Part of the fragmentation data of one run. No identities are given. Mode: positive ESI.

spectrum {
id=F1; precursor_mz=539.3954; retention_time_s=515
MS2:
1. 190.902;17
2. 222.906;45
3. 371.165;44
4. 373.225;11
5. 424.731;56
6. 425.346;54
7. 433.289;57
8. 462.316;13
9. 476.855;42
10. 478.221;44
11. 481.390;31
12. 493.902;36
13. 503.100;38
14. 503.520;20
15. 515.983;13
16. 519.364;39
17. 523.471;36
18. 536.807;52
19. 537.336;18
20. 537.370;38
21. 537.411;36
22. 537.532;49
23. 539.392;999
}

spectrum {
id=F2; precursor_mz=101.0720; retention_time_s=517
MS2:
1. 101.074;999
}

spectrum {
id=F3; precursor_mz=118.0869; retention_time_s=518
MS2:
1. 87.044;101
2. 108.522;114
3. 118.088;999
}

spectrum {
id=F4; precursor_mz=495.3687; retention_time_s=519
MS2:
1. 80.949;141
2. 121.927;41
3. 201.910;39
4. 218.159;175
5. 224.127;68
6. 242.838;109
7. 244.848;173
8. 298.968;168
9. 305.000;168
10. 342.841;211
11. 395.374;120
12. 396.798;109
13. 475.296;145
14. 476.300;161
15. 477.293;139
16. 495.365;999
}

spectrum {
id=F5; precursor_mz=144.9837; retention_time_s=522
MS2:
1. 103.954;172
2. 121.965;999
3. 144.981;799
}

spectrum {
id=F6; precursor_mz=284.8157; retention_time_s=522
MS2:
1. 80.949;585
2. 159.092;691
3. 179.067;638
4. 202.861;563
5. 204.856;733
6. 223.204;330
7. 229.146;340
8. 230.915;351
9. 234.899;765
10. 239.146;595
11. 242.110;595
12. 244.098;468
13. 249.860;999
14. 250.863;404
15. 253.904;787
16. 257.885;839
17. 267.143;819
18. 275.068;574
19. 280.906;521
20. 283.186;372
}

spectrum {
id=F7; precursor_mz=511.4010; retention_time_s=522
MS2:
1. 191.125;153
2. 233.068;84
3. 240.880;91
4. 247.891;116
5. 299.256;74
6. 302.816;72
7. 327.202;92
8. 369.803;82
9. 373.213;149
10. 401.326;48
11. 409.294;45
12. 491.799;78
13. 494.418;69
14. 494.948;47
15. 508.412;94
16. 509.304;72
17. 509.450;78
18. 509.496;126
19. 511.399;999
}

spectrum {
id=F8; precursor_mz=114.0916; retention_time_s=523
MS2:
1. 113.071;245
2. 114.032;84
3. 114.091;999
}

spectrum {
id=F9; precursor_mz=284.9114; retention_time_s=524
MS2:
1. 97.100;999
2. 157.088;819
3. 166.089;969
4. 200.921;449
5. 212.875;799
6. 215.891;729
7. 216.890;959
8. 220.867;889
9. 228.890;560
10. 233.192;859
11. 240.227;609
12. 243.132;709
13. 243.882;390
14. 254.239;989
15. 261.900;449
16. 262.901;699
17. 279.912;809
18. 280.951;170
19. 281.009;140
}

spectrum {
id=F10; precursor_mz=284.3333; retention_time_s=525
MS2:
1. 89.063;154
2. 192.877;150
3. 215.892;142
4. 230.860;92
5. 241.266;54
6. 265.887;167
7. 284.332;999
}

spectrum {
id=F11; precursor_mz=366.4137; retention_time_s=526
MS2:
1. 95.048;73
2. 98.102;54
3. 164.914;44
4. 184.882;25
5. 195.123;44
6. 256.273;53
7. 296.863;35
8. 305.995;11
9. 348.365;24
10. 364.389;84
11. 366.410;999
}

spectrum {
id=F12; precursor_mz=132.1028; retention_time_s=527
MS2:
1. 86.095;512
2. 115.966;92
3. 117.952;96
4. 132.104;999
}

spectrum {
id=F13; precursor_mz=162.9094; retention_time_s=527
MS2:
1. 136.087;300
2. 162.909;999
}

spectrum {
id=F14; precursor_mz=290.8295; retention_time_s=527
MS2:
1. 123.057;231
2. 243.844;216
3. 283.902;174
4. 289.125;999
}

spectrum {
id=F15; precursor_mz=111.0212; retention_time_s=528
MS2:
1. 97.954;412
2. 106.016;999
}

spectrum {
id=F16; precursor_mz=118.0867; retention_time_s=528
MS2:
1. 117.066;124
2. 118.087;999
}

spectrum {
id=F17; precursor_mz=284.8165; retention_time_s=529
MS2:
1. 82.939;484
2. 149.018;446
3. 208.212;446
4. 210.010;407
5. 210.888;286
6. 214.110;146
7. 215.109;407
8. 215.884;522
9. 216.924;541
10. 227.139;471
11. 233.901;942
12. 238.883;847
13. 240.235;986
14. 240.881;592
15. 240.918;554
16. 261.868;528
17. 261.897;815
18. 262.890;446
19. 265.087;350
20. 268.259;216
21. 279.916;999
22. 283.282;261
}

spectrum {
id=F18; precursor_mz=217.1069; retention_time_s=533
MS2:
1. 174.958;91
2. 176.121;149
3. 217.103;999
}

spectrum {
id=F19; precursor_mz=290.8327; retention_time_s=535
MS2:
1. 184.889;215
2. 289.126;999
3. 289.239;185
}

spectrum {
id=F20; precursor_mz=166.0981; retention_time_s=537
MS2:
1. 124.086;464
2. 125.090;185
3. 147.931;101
4. 166.101;999
}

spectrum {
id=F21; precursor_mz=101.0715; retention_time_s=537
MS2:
1. 101.072;999
2. 101.097;157
}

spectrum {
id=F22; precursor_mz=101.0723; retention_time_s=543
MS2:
1. 91.507;152
2. 101.071;999
}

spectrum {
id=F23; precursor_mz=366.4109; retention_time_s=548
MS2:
1. 115.962;260
2. 158.964;211
3. 185.896;172
4. 238.039;237
5. 270.885;185
6. 322.936;279
7. 325.941;165
8. 364.398;500
9. 366.408;999
}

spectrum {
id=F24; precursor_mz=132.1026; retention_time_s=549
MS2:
1. 86.101;186
2. 98.956;225
3. 115.971;297
4. 116.974;126
5. 117.958;151
6. 118.968;109
7. 132.104;999
}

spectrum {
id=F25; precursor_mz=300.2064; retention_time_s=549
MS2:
1. 133.075;273
2. 133.094;222
3. 169.076;53
4. 186.887;326
5. 190.064;258
6. 216.122;267
7. 221.148;175
8. 261.894;326
9. 279.904;163
10. 283.176;999
11. 283.273;341
}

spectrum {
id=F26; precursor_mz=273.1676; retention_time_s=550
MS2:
1. 123.094;273
2. 271.160;244
3. 273.165;999
}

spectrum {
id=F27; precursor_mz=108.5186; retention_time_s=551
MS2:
1. 108.056;999
}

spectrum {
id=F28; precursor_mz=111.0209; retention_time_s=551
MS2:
1. 106.005;999
}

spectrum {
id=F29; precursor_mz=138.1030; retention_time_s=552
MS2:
1. 80.949;270
2. 138.104;999
}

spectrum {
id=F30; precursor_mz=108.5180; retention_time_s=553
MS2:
1. 108.054;999
}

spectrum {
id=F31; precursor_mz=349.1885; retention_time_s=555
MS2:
1. 322.901;69
2. 347.115;65
3. 347.166;60
4. 347.251;77
5. 349.185;999
}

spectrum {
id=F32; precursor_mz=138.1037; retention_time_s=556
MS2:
1. 136.078;165
2. 138.103;999
}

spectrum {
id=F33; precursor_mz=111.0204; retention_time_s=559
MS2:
1. 91.011;999
}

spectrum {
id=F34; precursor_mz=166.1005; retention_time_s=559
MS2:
1. 95.059;156
2. 124.088;234
3. 125.081;301
4. 147.935;155
5. 149.075;137
6. 166.103;999
}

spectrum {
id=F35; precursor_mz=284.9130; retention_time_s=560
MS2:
1. 80.952;516
2. 90.973;768
3. 152.108;999
4. 173.122;320
5. 184.886;523
6. 216.925;421
7. 220.872;510
8. 233.903;530
9. 238.889;374
10. 239.147;809
11. 240.887;381
12. 261.903;754
13. 263.890;584
14. 264.860;415
15. 267.147;347
16. 267.184;82
17. 279.909;653
18. 281.897;421
19. 283.270;394
}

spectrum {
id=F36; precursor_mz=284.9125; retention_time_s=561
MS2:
1. 111.113;859
2. 193.981;380
3. 217.074;528
4. 233.901;925
5. 240.880;619
6. 244.122;553
7. 261.892;999
8. 279.916;338
9. 280.168;372
10. 281.910;446
11. 283.251;421
}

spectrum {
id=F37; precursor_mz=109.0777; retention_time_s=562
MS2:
1. 90.947;140
2. 99.512;182
3. 109.077;999
}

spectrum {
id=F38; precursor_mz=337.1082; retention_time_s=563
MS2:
1. 82.946;195
2. 208.916;353
3. 251.126;241
4. 335.176;501
5. 337.106;999
}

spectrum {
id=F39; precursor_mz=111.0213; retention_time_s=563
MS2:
1. 92.946;999
}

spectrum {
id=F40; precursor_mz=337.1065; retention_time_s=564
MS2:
1. 103.074;190
2. 296.326;128
3. 321.244;181
4. 335.139;128
5. 335.207;86
6. 337.104;999
}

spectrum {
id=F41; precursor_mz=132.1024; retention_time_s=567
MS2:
1. 86.095;478
2. 86.115;204
3. 111.030;325
4. 132.105;999
}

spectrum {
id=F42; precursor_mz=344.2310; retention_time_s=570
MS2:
1. 124.086;140
2. 176.027;231
3. 177.121;283
4. 188.121;320
5. 210.949;231
6. 226.048;228
7. 255.231;184
8. 316.201;209
9. 327.196;999
10. 327.243;88
11. 342.153;239
12. 342.206;287
13. 344.232;184
}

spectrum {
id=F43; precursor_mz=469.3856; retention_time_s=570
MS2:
1. 101.069;519
2. 185.005;635
3. 237.117;999
4. 287.184;511
5. 300.974;511
6. 350.362;139
7. 413.303;325
8. 466.438;496
9. 467.262;519
}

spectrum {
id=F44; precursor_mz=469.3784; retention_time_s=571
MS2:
1. 287.190;81
2. 328.758;26
3. 426.408;19
4. 453.181;74
5. 454.310;91
6. 465.923;17
7. 467.254;91
8. 467.396;91
9. 467.808;31
10. 469.382;999
}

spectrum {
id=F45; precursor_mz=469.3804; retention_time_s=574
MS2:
1. 82.946;118
2. 282.847;89
3. 287.169;195
4. 288.183;138
5. 308.155;28
6. 336.825;43
7. 386.149;52
8. 437.246;107
9. 450.752;85
10. 464.668;23
11. 469.379;999
}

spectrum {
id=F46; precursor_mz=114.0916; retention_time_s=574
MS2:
1. 114.056;344
2. 114.092;999
3. 114.109;341
}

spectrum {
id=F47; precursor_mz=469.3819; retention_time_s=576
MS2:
1. 218.919;35
2. 227.058;29
3. 229.221;50
4. 265.262;74
5. 284.011;85
6. 287.178;203
7. 304.976;48
8. 311.314;67
9. 449.407;74
10. 469.381;999
}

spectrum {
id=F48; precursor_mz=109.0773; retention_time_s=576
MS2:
1. 109.076;999
2. 109.095;253
3. 109.554;45
}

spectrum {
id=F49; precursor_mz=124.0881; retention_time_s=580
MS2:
1. 107.058;11
2. 124.087;999
}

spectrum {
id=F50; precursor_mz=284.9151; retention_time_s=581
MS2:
1. 80.948;488
2. 137.068;586
3. 146.079;398
4. 161.029;548
5. 171.030;608
6. 210.188;458
7. 210.886;458
8. 215.891;999
9. 215.947;473
10. 225.194;766
11. 233.899;578
12. 239.152;436
13. 241.139;533
14. 252.903;496
15. 256.896;526
16. 262.293;323
17. 269.929;766
18. 270.096;195
19. 281.899;368
}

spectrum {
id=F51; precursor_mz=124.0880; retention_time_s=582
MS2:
1. 123.093;153
2. 123.962;11
3. 124.087;999
}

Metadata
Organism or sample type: Homo sapiens
Instrument: maXis
Extract: ethanol-water 1:1
Clinical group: healthy
Method: C18 reverse phase, ESI positive, maXis
Material: facial skin swab
Data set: Shiseido skin samples
MassIVE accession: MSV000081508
